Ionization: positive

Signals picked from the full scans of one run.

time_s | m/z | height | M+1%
647 | 169.986 | 1.3e1 | -
647 | 367.154 | 3.7e1 | -
647 | 261.223 | 3.5e1 | -
647 | 700.362 | 2.0e1 | -
647 | 366.141 | 1.8e1 | -
648 | 141.964 | 4.8e1 | -
648 | 595.291 | 2.2e1 | -
648 | 705.856 | 6.1e0 | -
648 | 695.408 | 2.6e1 | -
649 | 169.980 | 1.3e1 | -
651 | 111.521 | 2.8e1 | -
651 | 130.969 | 3.1e1 | -
651 | 143.965 | 2.5e1 | -
651 | 452.252 | 1.7e1 | -
652 | 141.000 | 1.3e1 | -
652 | 113.015 | 1.6e1 | -
653 | 139.993 | 3.5e1 | -
653 | 128.954 | 3.4e1 | -
653 | 115.969 | 1.7e1 | -
653 | 492.279 | 1.2e1 | -
654 | 182.989 | 1.4e1 | -
654 | 278.228 | 4.1e1 | -
654 | 184.987 | 2.3e1 | -
654 | 595.292 | 7.1e0 | -
655 | 112.964 | 1.6e1 | -
655 | 145.950 | 1.0e1 | -
655 | 159.966 | 9.1e0 | -
655 | 471.142 | 8.1e0 | -
656 | 1016.557 | 1.2e1 | -
656 | 100.014 | 9.1e0 | -
657 | 141.964 | 5.0e1 | -
657 | 158.006 | 1.4e1 | -
657 | 488.269 | 1.5e1 | -
658 | 561.182 | 2.0e1 | -
658 | 469.243 | 3.1e1 | -
658 | 307.203 | 1.0e1 | -
659 | 558.178 | 3.8e1 | -
659 | 110.021 | 3.4e1 | -
659 | 527.245 | 3.2e1 | -
659 | 143.960 | 2.2e1 | -
